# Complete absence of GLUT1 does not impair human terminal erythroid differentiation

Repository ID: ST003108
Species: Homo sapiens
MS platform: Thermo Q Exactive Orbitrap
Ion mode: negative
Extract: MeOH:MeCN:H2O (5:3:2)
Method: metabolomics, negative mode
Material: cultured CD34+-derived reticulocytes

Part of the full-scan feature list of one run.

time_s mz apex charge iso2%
160 179.0549 4.6e3 - -
160 550.3146 1.2e4 - -
160 754.5726 8.7e3 - -
160 825.5646 8.4e3 - -
160 119.9314 6.1e3 - -
160 613.5588 4.4e3 - -
161 113.9247 8.2e3 - -
161 218.8572 6.3e3 - -
161 199.0966 5.7e3 - -
162 341.2696 1.4e4 - -
162 145.0856 4.5e3 - -
162 299.2589 2.3e4 - -
162 163.9108 7.1e3 - -
162 337.0169 5.9e3 - -
162 182.9875 7.1e3 - -
163 683.4477 5.4e3 - -
163 571.5119 3.1e4 - -
163 572.5152 1.9e4 - -
163 730.5388 6.3e3 - -
163 691.5813 5.2e3 - -
163 673.4577 5.1e3 - -
164 452.2781 4.3e4 - -
164 797.5326 2.2e4 1 -
164 715.6097 1.3e4 - -
164 552.2007 9.7e3 - -
164 330.2911 7.7e3 - -
164 418.3434 6.6e3 - -
164 576.3301 6.0e3 - -
164 500.2776 4.2e3 - -
164 437.3266 2.2e4 - -
164 171.0651 6.0e3 - -
164 761.5794 5.9e3 - -
164 768.5208 5.5e3 - -
164 903.5238 5.1e3 - -
164 141.0155 5.1e3 - -
164 255.1962 4.9e3 - -
164 503.2086 6.4e3 - -
164 159.0286 6.2e3 - -
164 139.0135 5.1e3 - -
165 462.1162 6.2e3 - -
165 231.0868 6.0e3 - -
165 706.4819 9.2e3 - -
165 780.5635 9.1e3 - -
165 381.3372 7.5e3 - -
165 804.6136 5.6e3 - -
166 455.2775 6.6e3 - -
166 215.0320 6.3e3 - -
166 159.1013 4.9e3 - -
166 135.0491 6.5e3 - -
166 393.3010 1.7e4 - -
166 775.5473 7.3e3 - -
166 141.9271 5.7e3 - -
166 102.9552 4.8e3 - -
167 125.0229 8.7e3 - -
167 169.0858 8.6e3 - -
167 162.9327 6.2e3 - -
167 136.9630 5.2e3 - -
168 219.1019 6.4e3 - -
168 150.0005 6.4e3 - -
168 234.8193 5.7e3 - -
168 179.9878 5.4e3 - -
168 271.2277 5.3e3 - -
168 305.0321 4.5e3 - -
168 478.2934 1.9e4 - -
168 199.1331 8.2e3 - -
168 751.5475 7.2e3 - -
168 97.9297 6.9e3 - -
168 700.9828 6.0e3 - -
168 848.4766 5.4e3 - -
168 307.0774 5.3e3 - -
168 639.1273 8.7e3 - -
168 863.5647 8.2e3 - -
168 535.3503 7.1e3 - -
168 679.4625 6.9e3 - -
168 241.1803 4.8e3 - -
168 330.2907 4.5e3 - -
169 161.0443 8.7e3 - -
169 156.0653 7.7e3 - -
169 170.0447 5.9e3 - -
169 145.0856 5.4e3 - -
170 896.5868 1.7e4 - -
170 906.6154 1.5e4 1 -
170 860.6099 7.9e3 - -
170 898.5855 6.9e3 - -
170 481.3020 6.8e3 - -
170 201.0758 6.1e3 - -
170 192.9104 4.5e3 - -
170 91.0203 3.4e4 - -
170 407.3162 2.5e4 - -
170 355.2851 1.5e4 - -
170 213.1853 5.9e3 - -
170 481.3319 2.1e4 - -
170 191.1067 1.6e4 - -
170 158.1255 7.3e3 - -
170 868.4794 6.9e3 - -
170 207.1050 5.8e3 - -
171 341.2695 2.2e4 - -
171 118.0283 6.8e3 - -
171 779.5569 1.2e4 - -
171 810.5069 9.0e3 - -
171 313.1647 8.3e3 - -
171 890.4736 7.0e3 - -
171 255.1962 6.9e3 - -
171 555.2659 5.7e3 - -
172 581.3727 4.9e4 1 -
172 558.3193 2.7e4 1 -
172 818.5911 2.1e4 1 -
172 700.4818 2.0e4 - -
172 289.0866 8.6e3 - -
172 337.0166 5.9e3 - -
172 399.3225 5.5e4 - -
172 725.4894 5.3e4 - -
172 530.3246 3.6e4 - -
172 134.8636 3.6e4 - -
172 671.4446 3.2e4 2 -
172 522.3894 2.5e4 - -
172 705.4813 2.5e4 2 -
172 831.5946 2.4e4 - -
172 743.1388 2.4e4 - -
172 722.9726 2.0e4 - -
172 535.4063 2.0e4 1 -
172 672.9562 1.8e4 - -
172 847.4433 1.7e4 - -
172 775.5440 1.7e4 - -
172 309.1738 1.6e4 - -
172 745.1377 1.5e4 - -
172 618.4846 1.5e4 - -
172 215.8587 1.4e4 - -
172 547.4215 1.2e4 - -
172 141.9272 1.2e4 - -
172 197.0133 1.2e4 - -
172 378.3033 1.1e4 - -
172 475.3881 1.1e4 - -
172 131.0699 1.1e4 - -
172 305.0324 1.0e4 - -
172 718.5301 1.0e4 - -
172 256.8459 9.8e3 - -
172 216.0540 9.7e3 - -
172 742.5035 9.6e3 - -
172 836.5395 9.2e3 - -
172 864.5705 8.7e3 - -
172 155.0701 8.7e3 - -
172 704.9725 8.7e3 - -
172 792.5296 8.7e3 - -
172 760.5482 8.7e3 - -
172 858.6214 8.5e3 - -
172 852.5746 8.5e3 - -
172 593.3918 8.4e3 - -
172 878.5108 8.4e3 - -
172 639.1276 8.2e3 - -
172 160.9101 8.2e3 - -
172 831.6764 8.1e3 - -
172 568.8649 8.1e3 - -
172 189.0578 7.5e3 - -
172 843.5503 7.1e3 - -
172 481.3016 7.0e3 - -
172 218.8573 6.6e3 - -
172 781.5688 6.6e3 - -
172 462.1164 6.5e3 - -
172 294.8308 6.3e3 - -
172 187.0602 6.1e3 - -
172 141.9224 6.1e3 - -
172 103.0385 6.0e3 - -
172 692.9730 2.2e4 - -
172 238.9122 1.8e4 - -
172 763.5689 1.3e4 - -
172 409.2541 1.1e4 - -
172 117.0542 8.8e3 - -
172 405.2858 8.4e3 - -
172 162.9300 8.4e3 - -
174 125.8986 1.1e4 - -
174 709.4627 2.8e4 2 -
174 551.1976 1.9e4 - -
174 826.5597 1.9e4 1 -
174 704.4705 1.3e4 - -
174 679.9641 8.2e3 - -
174 239.0930 8.0e3 - -
174 903.5240 7.9e3 1 -
174 158.9742 5.2e4 - -
174 536.3802 5.0e4 - -
174 768.5549 4.8e4 - -
174 712.9853 4.8e4 - -
174 581.8730 3.5e4 - -
174 692.4713 3.4e4 1 -
174 161.9343 3.1e4 - -
174 529.1380 3.1e4 - -
174 834.5297 3.1e4 1 -
174 725.9925 2.8e4 - -
174 722.4701 2.6e4 - -
174 672.4524 2.5e4 - -
174 741.4982 2.0e4 - -
174 785.5053 1.8e4 - -
174 441.2628 1.8e4 - -
174 340.2027 1.8e4 - -
174 573.3099 1.6e4 - -
174 138.8945 1.6e4 - -
174 615.3601 1.5e4 - -
174 653.4588 1.4e4 - -
174 696.4549 1.4e4 2 -
174 131.9888 1.3e4 - -
